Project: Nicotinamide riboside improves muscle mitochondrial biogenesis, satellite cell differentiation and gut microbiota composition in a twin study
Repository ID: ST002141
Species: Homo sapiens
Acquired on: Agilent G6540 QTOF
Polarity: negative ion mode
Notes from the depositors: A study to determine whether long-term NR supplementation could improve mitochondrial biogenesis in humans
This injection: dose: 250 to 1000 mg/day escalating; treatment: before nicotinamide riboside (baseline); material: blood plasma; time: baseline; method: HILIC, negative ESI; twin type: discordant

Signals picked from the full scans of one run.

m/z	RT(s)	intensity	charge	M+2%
396.989	390	1.5e3	-	-
312.992	390	1.3e3	-	-
554.999	390	1.3e3	-	-
320.997	390	1.3e3	-	-
684.995	390	1.3e3	-	-
302.992	390	1.3e3	-	-
280.986	390	1.2e3	-	-
266.990	390	1.2e3	-	-
640.995	390	1.2e3	-	-
310.995	390	1.2e3	-	-
288.991	390	1.1e3	-	-
254.986	390	1.9e3	-	-
422.997	390	1.7e3	-	-
454.995	390	1.7e3	-	-
220.988	390	1.6e3	-	-
364.991	390	1.5e3	-	-
809.003	390	1.4e3	-	-
621.002	390	1.2e3	-	-
656.995	390	1.2e3	-	-
580.996	390	1.2e3	-	-
462.991	390	1.2e3	-	-
488.994	391	1.7e3	-	-
568.997	391	1.5e3	-	-
604.996	391	1.4e3	-	-
298.993	391	1.3e3	-	-
570.999	391	1.3e3	-	-
701.000	391	1.3e3	-	-
650.995	391	1.2e3	-	-
330.988	391	1.2e3	-	-
672.995	392	1.3e3	-	-
844.993	392	1.2e3	-	-
550.995	392	1.8e3	-	-
779.000	392	1.2e3	-	-
348.994	393	1.4e3	-	-
306.994	394	1.8e3	-	-
803.004	394	1.2e3	-	-
456.992	394	1.8e3	-	-
368.991	394	1.7e3	-	-
428.993	394	1.5e3	-	-
226.994	394	1.5e3	-	-
